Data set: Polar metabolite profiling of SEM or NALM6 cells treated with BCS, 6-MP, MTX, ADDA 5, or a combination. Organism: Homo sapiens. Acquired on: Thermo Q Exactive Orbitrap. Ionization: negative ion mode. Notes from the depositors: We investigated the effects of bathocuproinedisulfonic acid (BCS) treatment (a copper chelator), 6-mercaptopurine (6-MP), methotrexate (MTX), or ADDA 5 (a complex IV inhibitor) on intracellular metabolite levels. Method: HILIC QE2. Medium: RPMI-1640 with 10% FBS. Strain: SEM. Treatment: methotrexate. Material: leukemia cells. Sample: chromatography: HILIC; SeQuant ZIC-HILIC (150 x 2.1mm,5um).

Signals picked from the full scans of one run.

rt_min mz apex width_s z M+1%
4.94 394.923 2.3e6 5 - -
4.94 310.977 1.9e6 5 - -
4.94 229.016 1.9e6 7 - -
4.94 230.996 1.6e6 3 - -
4.94 230.976 1.3e6 7 - -
4.94 352.981 1.2e6 3 - -
4.94 139.031 1.2e6 16 - -
4.96 261.989 1.4e6 4 - -
4.97 234.985 2.6e6 6 - -
4.97 258.023 1.4e6 4 - -
4.97 259.096 1.0e6 10 - -
4.99 82.996 1.6e6 16 - -
5.02 277.996 1.6e6 9 - -
5.03 258.030 9.9e5 13 - -
5.04 241.974 2.1e6 3 - -
5.04 164.019 1.7e6 7 - -
5.04 246.985 1.4e6 4 - -
5.06 364.991 1.1e6 5 - -
5.06 155.977 1.1e6 14 - -
5.11 87.884 1.8e6 6 - -
5.14 306.967 2.6e6 3 - -
5.14 176.985 2.6e6 17 - -
5.14 395.174 2.4e6 5 - -
5.14 173.008 1.6e6 9 - -
5.14 261.990 1.3e6 4 - -
5.14 230.996 1.1e6 4 - -
5.14 233.977 7.8e5 3 - -
5.18 148.995 2.2e6 12 - -
5.18 258.999 2.1e6 7 - -
5.18 475.002 7.1e5 6 - -
5.23 277.996 1.9e6 9 - -
5.23 234.970 2.6e6 35 - -
5.23 138.944 1.2e6 9 - -
5.28 189.980 2.4e6 13 - -
5.28 215.988 2.3e6 13 - -
5.28 234.985 2.0e6 10 - -
5.28 154.996 2.0e6 9 - -
5.28 246.985 1.6e6 12 - -
5.28 258.024 1.5e6 7 - -
5.28 247.977 1.1e6 4 - -
5.28 286.971 9.2e5 8 - -
5.30 164.019 2.3e6 14 - -
5.30 108.004 1.6e6 9 - -
5.30 139.031 1.3e6 7 - -
5.30 153.989 1.2e6 7 - -
5.30 242.005 1.0e6 8 - -
5.33 228.997 2.4e6 6 - -
5.33 395.007 2.3e6 9 - -
5.33 207.983 1.8e6 13 - -
5.33 151.995 1.6e6 16 - -
5.33 138.969 1.4e6 7 - -
5.33 246.969 1.1e6 8 - -
5.35 188.985 3.0e6 26 - -
5.35 78.906 3.0e6 6 - -
5.35 641.944 2.7e6 4 - -
5.35 121.001 2.4e6 14 - -
5.35 168.046 2.3e6 14 - -
5.35 154.982 1.9e6 4 - -
5.35 173.008 1.8e6 22 - -
5.35 306.841 1.8e6 6 - -
5.35 147.016 1.6e6 6 - -
5.35 310.977 1.5e6 14 - -
5.35 197.007 1.4e6 6 - -
5.35 200.984 1.4e6 7 - -
5.38 257.947 1.7e6 9 - -
5.38 235.978 1.7e6 20 - -
5.38 305.978 1.2e6 8 - -
5.38 230.003 7.6e5 6 - -
5.42 259.964 9.6e5 14 - -
5.43 225.998 3.0e6 13 - -
5.43 154.997 2.8e6 9 - -
5.43 212.018 2.4e6 32 - -
5.43 148.995 1.2e6 6 - -
5.45 260.969 2.9e6 3 - -
5.45 243.990 2.8e6 13 - -
5.45 395.993 1.9e6 6 - -
5.45 241.974 1.4e6 16 - -
5.45 260.091 8.9e5 5 - -
5.47 259.966 2.1e6 7 - -
5.50 258.999 2.0e6 7 - -
5.50 230.975 5.8e5 6 - -
5.52 244.007 2.1e6 4 - -
5.52 176.985 2.1e6 6 - -
5.52 76.748 2.0e6 10 - -
5.52 243.985 1.8e6 9 - -
5.52 289.983 1.8e6 6 - -
5.52 247.977 1.7e6 12 - -
5.52 229.999 1.6e6 13 - -
5.52 275.013 1.1e6 7 - -
5.54 364.992 1.5e6 10 - -
5.55 164.990 2.1e6 6 - -
5.57 206.991 3.0e6 13 - -
5.57 138.993 2.5e6 12 - -
5.57 154.996 2.1e6 7 - -
5.57 168.046 2.1e6 7 - -
5.57 189.980 2.1e6 6 - -
5.57 153.991 1.8e6 20 - -
5.57 207.983 1.8e6 10 - -
5.57 261.990 1.3e6 9 - -
5.57 242.005 1.3e6 10 - -
5.57 147.016 9.5e5 6 - -
5.59 475.002 1.0e6 4 - -
5.59 257.951 1.2e6 4 - -
5.61 394.763 2.2e6 4 - -
5.62 395.007 2.8e6 4 - -
5.62 307.130 2.1e6 5 - -
5.62 289.982 1.3e6 3 - -
5.62 288.975 9.7e5 4 - -
5.62 381.981 8.8e5 3 - -
5.64 152.986 2.4e6 7 - -
5.64 257.959 2.3e6 4 - -
5.64 139.024 2.2e6 12 - -
5.64 241.974 1.6e6 5 - -
5.64 124.988 1.3e6 10 - -
5.64 245.039 9.8e5 4 - -
5.67 261.974 1.7e6 4 - -
5.67 257.955 1.3e6 4 - -
5.67 258.011 1.1e6 6 - -
5.71 286.971 3.9e5 10 - -
5.72 586.993 2.9e6 3 - -
5.72 243.990 2.8e6 2 - -
5.72 153.948 1.1e6 6 - -
5.72 244.007 1.1e6 3 - -
5.72 110.959 6.5e5 6 - -
5.73 398.956 2.5e6 4 - -
5.73 257.951 8.8e5 3 - -
5.73 247.977 7.8e5 6 - -
5.73 288.975 7.2e5 3 - -
5.73 230.974 2.0e5 7 - -
5.73 230.976 1.9e5 6 - -
5.74 258.004 3.0e6 4 - -
5.74 395.995 2.0e6 4 - -
5.74 258.999 1.7e6 10 - -
5.74 225.997 1.7e6 3 - -
5.74 258.024 1.4e6 4 - -
5.74 189.980 1.4e6 7 - -
5.74 228.997 1.3e6 3 - -
5.74 257.936 7.4e5 4 - -
5.74 259.872 4.8e5 3 - -
5.76 272.002 2.0e6 5 - -
5.76 259.964 4.1e5 13 - -
5.76 259.094 3.9e5 9 - -
5.76 260.094 3.0e5 10 - -
5.78 274.000 2.0e6 3 - -
5.78 261.216 1.7e6 13 - -
5.78 258.008 8.0e5 10 - -
5.78 394.878 6.6e5 8 - -
5.78 257.948 6.6e5 5 - -
5.79 154.982 2.1e6 6 - -
5.79 413.084 1.7e6 3 - -
5.79 426.954 1.6e6 5 - -
5.79 243.990 1.6e6 4 - -
5.79 108.005 1.5e6 9 - -
5.79 260.969 1.3e6 6 - -
5.79 261.949 1.1e6 5 - -
5.79 436.046 9.3e5 4 - -
5.79 279.940 7.0e5 5 - -
5.79 126.969 5.6e5 6 - -
5.79 228.008 5.4e5 6 - -
5.79 246.969 5.3e5 4 - -
5.79 322.980 5.3e5 4 - -
5.79 366.987 5.1e5 9 - -
5.79 395.037 5.1e5 6 - -
5.79 306.019 5.1e5 3 - -
5.79 289.029 3.7e5 4 - -
5.81 217.021 2.4e6 9 - -
5.81 395.172 2.4e6 7 - -
5.81 198.015 1.6e6 20 - -
5.81 395.015 1.4e6 9 - -
5.81 277.009 8.4e5 3 - -
5.81 475.002 7.6e5 4 - -
5.81 151.995 7.4e5 9 - -
5.81 125.003 7.0e5 6 - -
5.81 306.848 5.8e5 3 - -
5.81 288.974 5.1e5 7 - -
5.84 274.000 2.2e6 6 1 18
5.84 245.039 9.5e5 9 - -
5.84 230.010 6.9e5 6 - -
5.84 246.006 6.0e5 9 - -
5.84 233.977 5.2e5 7 - -
5.84 245.031 4.2e5 6 - -
5.86 257.959 7.7e5 4 - -
5.86 257.955 7.0e5 4 - -
5.86 335.017 2.8e6 6 1 16
5.86 321.985 2.7e6 6 - -
5.86 394.754 2.7e6 4 1 17
5.86 426.937 2.7e6 4 - -
5.86 367.006 2.6e6 7 - -
5.86 306.967 2.2e6 8 - -
5.86 137.106 2.1e6 15 - -
5.86 301.011 2.1e6 3 - -
5.86 246.023 2.0e6 4 - -
5.86 398.956 1.9e6 3 - -
5.86 380.986 1.9e6 4 - -
5.86 164.990 1.9e6 25 - -
5.86 391.033 1.9e6 3 - -
5.86 351.011 1.7e6 6 - -
5.86 776.962 1.4e6 4 - -
5.86 108.005 1.3e6 4 - -
5.86 395.995 1.3e6 4 - -
